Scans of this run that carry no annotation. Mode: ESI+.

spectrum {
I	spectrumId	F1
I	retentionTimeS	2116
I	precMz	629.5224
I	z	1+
364.276 3%
431.400 9%
432.431 19%
461.477 2%
462.464 3%
475.472 3%
476.513 5%
487.569 3%
488.456 6%
501.534 2%
517.485 30%
518.417 100%
519.411 11%
543.677 4%
544.506 16%
545.449 3%
574.484 2%
613.556 3%
}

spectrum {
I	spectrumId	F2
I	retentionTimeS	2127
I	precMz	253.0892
97.031 9%
109.095 7%
127.172 9%
137.102 11%
138.106 8%
139.097 15%
169.115 11%
175.123 17%
177.219 7%
193.082 51%
195.111 43%
207.201 13%
211.060 83%
211.860 8%
217.098 10%
225.211 9%
235.257 100%
236.259 20%
}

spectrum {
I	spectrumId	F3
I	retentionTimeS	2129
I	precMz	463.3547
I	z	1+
128.954 100%
134.931 42%
155.009 79%
159.810 38%
262.148 44%
292.877 48%
392.124 37%
421.337 36%
}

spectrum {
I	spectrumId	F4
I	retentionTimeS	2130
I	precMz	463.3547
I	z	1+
121.082 6%
155.021 9%
304.232 10%
349.400 5%
371.000 7%
376.187 6%
378.119 16%
379.216 13%
387.366 6%
403.316 13%
405.276 16%
419.450 8%
420.376 8%
427.408 11%
428.383 5%
445.438 100%
446.328 48%
447.434 7%
}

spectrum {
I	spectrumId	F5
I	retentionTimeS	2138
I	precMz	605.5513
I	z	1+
135.037 18%
149.111 18%
247.087 25%
265.246 72%
274.982 15%
321.225 20%
438.429 21%
521.391 20%
531.613 38%
545.414 41%
546.589 25%
549.561 24%
561.066 18%
583.662 18%
587.571 100%
588.401 49%
589.528 18%
597.967 15%
}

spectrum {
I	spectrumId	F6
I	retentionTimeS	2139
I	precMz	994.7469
277.096 27%
278.076 26%
295.222 35%
333.215 19%
522.489 20%
536.524 23%
537.459 30%
544.430 24%
627.909 26%
628.811 37%
629.759 34%
645.526 34%
646.555 100%
647.506 36%
909.424 29%
910.512 31%
923.807 20%
976.984 19%
}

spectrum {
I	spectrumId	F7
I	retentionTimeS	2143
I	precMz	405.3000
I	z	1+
85.106 31%
98.985 44%
113.092 12%
126.931 21%
141.047 52%
148.960 87%
247.018 100%
261.130 32%
265.237 19%
275.105 40%
279.268 11%
289.161 74%
293.222 16%
307.172 14%
319.882 15%
361.399 11%
387.384 57%
388.313 18%
}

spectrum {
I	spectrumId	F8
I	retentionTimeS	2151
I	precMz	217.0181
82.959 2%
110.972 7%
114.006 2%
115.086 4%
128.975 19%
130.048 5%
147.144 4%
155.030 83%
156.131 4%
157.029 55%
158.022 6%
173.042 100%
175.023 3%
183.041 4%
197.980 4%
199.084 66%
}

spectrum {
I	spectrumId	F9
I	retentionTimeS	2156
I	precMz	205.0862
63.025 5%
104.916 9%
109.141 41%
121.007 17%
123.035 23%
134.940 30%
145.087 14%
146.841 5%
148.126 8%
149.106 43%
152.079 12%
161.002 29%
162.095 13%
162.913 42%
163.976 64%
165.044 16%
177.110 10%
187.090 100%
}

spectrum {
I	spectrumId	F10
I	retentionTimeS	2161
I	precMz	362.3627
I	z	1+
88.969 24%
205.229 9%
257.188 26%
266.940 12%
275.189 12%
277.009 8%
278.058 26%
281.149 13%
299.328 12%
302.366 11%
303.195 24%
306.888 30%
317.967 18%
320.088 18%
321.228 14%
344.153 52%
345.351 100%
353.691 24%
}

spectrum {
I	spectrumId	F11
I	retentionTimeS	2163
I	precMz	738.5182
184.073 100%
185.077 26%
186.078 11%
738.521 6%
}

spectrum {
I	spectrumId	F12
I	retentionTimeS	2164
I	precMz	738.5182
183.981 100%
185.029 24%
185.990 10%
483.220 4%
492.409 21%
509.678 3%
555.585 5%
580.961 5%
640.664 5%
653.271 4%
676.893 5%
678.574 5%
679.653 4%
701.969 4%
702.735 3%
712.380 6%
720.439 8%
721.744 7%
}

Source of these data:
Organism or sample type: Homo sapiens
MS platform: LTQ Orbitrap Velos
Method: lipidomics, positive mode
Time: 0 hours
Material: Calu-3 2B4 cells
Treatment: MERS-CoV delta35 mutant infection
Dataset: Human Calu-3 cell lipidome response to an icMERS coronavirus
